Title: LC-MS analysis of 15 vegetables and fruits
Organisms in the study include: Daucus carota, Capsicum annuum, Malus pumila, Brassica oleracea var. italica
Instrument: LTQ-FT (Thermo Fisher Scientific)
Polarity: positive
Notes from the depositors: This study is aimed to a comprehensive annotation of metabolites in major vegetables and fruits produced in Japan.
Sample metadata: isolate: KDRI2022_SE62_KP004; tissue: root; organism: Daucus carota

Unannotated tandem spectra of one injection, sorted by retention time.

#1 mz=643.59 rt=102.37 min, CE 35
| m/z | rel. int. |
|---|---|
| 335.38 | 999 |
| 336.46 | 304 |
| 625.41 | 140 |
| 626.34 | 91 |
| 572.72 | 53 |
| 308.36 | 52 |
| 301.16 | 49 |
| 327.29 | 45 |
| 337.43 | 35 |
| 333.06 | 33 |
| 598.88 | 31 |
| 439.36 | 27 |
| 585.46 | 27 |
| 356.10 | 25 |
| 431.63 | 24 |
| 611.32 | 24 |
| 309.55 | 23 |
| 593.69 | 23 |
| 608.07 | 22 |
| 597.84 | 21 |
| 612.37 | 21 |
| 372.15 | 20 |
| 583.45 | 20 |

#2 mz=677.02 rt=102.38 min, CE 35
| m/z | rel. int. |
|---|---|
| 658.37 | 999 |
| 659.67 | 642 |
| 616.58 | 351 |
| 589.51 | 234 |
| 645.18 | 228 |
| 640.73 | 195 |
| 627.25 | 192 |
| 563.88 | 182 |
| 632.95 | 169 |
| 547.27 | 164 |
| 383.00 | 161 |
| 608.91 | 155 |
| 514.17 | 140 |
| 569.37 | 135 |
| 503.35 | 132 |
| 561.64 | 126 |
| 369.63 | 112 |
| 619.52 | 105 |
| 570.57 | 104 |
| 546.30 | 94 |
| 306.53 | 94 |
| 445.21 | 93 |
| 631.81 | 86 |
| 447.39 | 86 |
| 579.42 | 79 |
| 209.95 | 78 |
| 649.74 | 78 |
| 393.37 | 76 |

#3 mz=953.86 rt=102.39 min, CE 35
| m/z | rel. int. |
|---|---|
| 937.70 | 999 |
| 936.45 | 434 |
| 953.82 | 279 |
| 449.74 | 153 |
| 907.98 | 133 |
| 823.37 | 132 |
| 432.00 | 128 |
| 654.52 | 125 |
| 682.87 | 104 |
| 923.83 | 103 |
| 702.20 | 101 |
| 637.48 | 90 |
| 349.37 | 84 |
| 480.90 | 83 |
| 763.37 | 83 |
| 445.17 | 77 |
| 452.20 | 75 |
| 889.98 | 63 |
| 756.65 | 58 |
| 433.07 | 56 |
| 653.76 | 55 |
| 938.37 | 51 |
| 672.08 | 50 |
| 751.45 | 50 |
| 933.07 | 47 |
| 597.93 | 47 |
| 465.54 | 45 |
| 489.47 | 43 |

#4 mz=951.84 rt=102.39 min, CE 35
| m/z | rel. int. |
|---|---|
| 935.90 | 999 |
| 431.06 | 141 |
| 701.19 | 119 |
| 951.99 | 85 |
| 697.48 | 83 |
| 845.80 | 68 |
| 541.31 | 53 |
| 698.74 | 50 |
| 449.00 | 43 |
| 907.94 | 40 |
| 765.47 | 37 |
| 933.85 | 34 |
| 768.02 | 34 |
| 933.10 | 32 |
| 411.54 | 31 |
| 841.20 | 29 |
| 893.92 | 28 |
| 892.58 | 28 |
| 915.93 | 26 |
| 763.47 | 26 |
| 865.64 | 25 |
| 731.08 | 25 |
| 895.98 | 23 |
| 734.64 | 23 |
| 631.41 | 23 |
| 876.01 | 20 |

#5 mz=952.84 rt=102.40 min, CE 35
| m/z | rel. int. |
|---|---|
| 936.76 | 999 |
| 935.70 | 330 |
| 701.18 | 121 |
| 431.04 | 112 |
| 355.17 | 62 |
| 432.18 | 55 |
| 666.53 | 48 |
| 461.36 | 44 |
| 885.62 | 43 |
| 465.05 | 42 |
| 864.56 | 42 |
| 702.43 | 41 |
| 489.27 | 41 |
| 433.33 | 39 |
| 452.14 | 38 |
| 417.09 | 37 |
| 283.27 | 37 |
| 657.89 | 35 |
| 916.77 | 31 |
| 875.62 | 29 |
| 536.23 | 29 |
| 642.29 | 28 |
| 273.06 | 26 |
| 646.38 | 26 |
| 907.96 | 26 |
| 506.45 | 26 |
| 545.98 | 24 |
| 682.58 | 24 |

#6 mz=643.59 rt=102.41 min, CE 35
| m/z | rel. int. |
|---|---|
| 335.41 | 999 |
| 336.32 | 398 |
| 625.45 | 281 |
| 334.01 | 65 |
| 607.67 | 59 |
| 585.53 | 54 |
| 308.34 | 51 |
| 301.22 | 49 |
| 513.43 | 45 |
| 524.92 | 41 |
| 469.46 | 40 |
| 572.55 | 40 |
| 643.62 | 38 |
| 583.33 | 36 |
| 600.74 | 36 |
| 283.42 | 36 |
| 573.20 | 33 |
| 541.61 | 31 |
| 271.30 | 31 |
| 389.49 | 31 |
| 612.33 | 30 |
| 437.39 | 30 |
| 311.14 | 29 |
| 455.44 | 27 |
| 543.51 | 26 |
| 533.29 | 25 |
| 379.42 | 25 |
| 390.16 | 25 |

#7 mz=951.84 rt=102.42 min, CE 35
| m/z | rel. int. |
|---|---|
| 935.78 | 999 |
| 431.09 | 346 |
| 951.82 | 160 |
| 503.27 | 127 |
| 892.62 | 88 |
| 905.58 | 77 |
| 345.25 | 73 |
| 523.10 | 57 |
| 825.72 | 51 |
| 712.71 | 49 |
| 387.06 | 46 |
| 417.41 | 43 |
| 701.34 | 40 |
| 472.13 | 38 |
| 383.02 | 37 |
| 600.88 | 36 |
| 637.29 | 36 |
| 697.56 | 35 |
| 933.23 | 34 |
| 671.28 | 32 |
| 513.54 | 32 |
| 931.17 | 32 |
| 429.32 | 32 |
| 934.36 | 32 |
| 778.35 | 29 |
| 643.83 | 28 |
| 807.52 | 28 |
| 663.62 | 27 |

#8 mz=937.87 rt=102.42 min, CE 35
| m/z | rel. int. |
|---|---|
| 417.13 | 999 |
| 418.08 | 637 |
| 431.06 | 501 |
| 625.29 | 490 |
| 626.35 | 435 |
| 685.50 | 368 |
| 921.14 | 348 |
| 937.84 | 193 |
| 643.08 | 186 |
| 686.37 | 185 |
| 434.60 | 145 |
| 429.37 | 141 |
| 472.42 | 137 |
| 823.49 | 125 |
| 644.12 | 108 |
| 864.55 | 105 |
| 749.64 | 100 |
| 431.97 | 99 |
| 919.84 | 92 |
| 906.19 | 83 |
| 391.62 | 82 |
| 324.80 | 81 |
| 638.38 | 78 |
| 629.56 | 78 |
| 449.44 | 78 |
| 403.29 | 62 |
| 670.11 | 60 |
| 681.38 | 53 |

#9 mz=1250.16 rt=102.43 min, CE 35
| m/z | rel. int. |
|---|---|
| 1233.75 | 999 |
| 995.69 | 531 |
| 981.63 | 229 |
| 1234.74 | 176 |
| 743.44 | 121 |
| 729.32 | 41 |
| 996.84 | 41 |
| 982.62 | 40 |
| 995.04 | 39 |
| 997.70 | 37 |
| 1014.49 | 37 |
| 937.75 | 36 |
| 744.44 | 23 |
| 1250.36 | 21 |
| 626.06 | 20 |

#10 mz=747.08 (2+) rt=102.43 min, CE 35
| m/z | rel. int. |
|---|---|
| 729.48 | 999 |
| 728.67 | 916 |
| 711.10 | 359 |
| 381.20 | 244 |
| 411.46 | 225 |
| 681.32 | 179 |
| 687.59 | 159 |
| 615.27 | 157 |
| 686.44 | 157 |
| 655.41 | 149 |
| 645.54 | 146 |
| 525.39 | 126 |
| 375.24 | 125 |
| 730.22 | 118 |
| 555.11 | 117 |
| 700.57 | 111 |
| 601.10 | 111 |
| 642.51 | 109 |
| 679.19 | 106 |
| 632.74 | 105 |
| 679.87 | 98 |
| 377.24 | 96 |
| 389.30 | 95 |
| 502.83 | 95 |
| 665.05 | 91 |
| 701.59 | 91 |
| 702.96 | 90 |
| 430.63 | 90 |

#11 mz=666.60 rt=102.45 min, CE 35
| m/z | rel. int. |
|---|---|
| 648.48 | 999 |
| 630.54 | 383 |
| 647.69 | 338 |
| 634.61 | 312 |
| 649.39 | 285 |
| 484.33 | 146 |
| 635.54 | 145 |
| 609.59 | 145 |
| 399.11 | 141 |
| 243.24 | 131 |
| 605.30 | 126 |
| 530.98 | 126 |
| 498.26 | 125 |
| 533.56 | 120 |
| 417.56 | 116 |
| 311.27 | 110 |
| 319.23 | 100 |
| 369.54 | 97 |
| 617.54 | 92 |
| 580.88 | 92 |
| 602.52 | 91 |
| 585.25 | 91 |
| 458.35 | 91 |
| 328.36 | 91 |
| 335.80 | 85 |
| 592.81 | 83 |
| 537.25 | 83 |
| 361.32 | 82 |

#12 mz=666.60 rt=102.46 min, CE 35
| m/z | rel. int. |
|---|---|
| 649.39 | 999 |
| 389.24 | 293 |
| 311.34 | 236 |
| 631.55 | 221 |
| 593.48 | 173 |
| 417.28 | 167 |
| 579.41 | 142 |
| 621.51 | 138 |
| 443.24 | 121 |
| 601.00 | 120 |
| 650.35 | 112 |
| 632.25 | 109 |
| 606.48 | 108 |
| 633.36 | 101 |
| 639.65 | 98 |
| 485.34 | 96 |
| 623.34 | 96 |
| 253.15 | 86 |
| 587.55 | 81 |
| 369.23 | 79 |
| 345.29 | 77 |
| 608.32 | 73 |
| 305.29 | 72 |
| 413.57 | 71 |
| 250.83 | 68 |
| 564.83 | 67 |
| 415.36 | 66 |
| 308.21 | 66 |
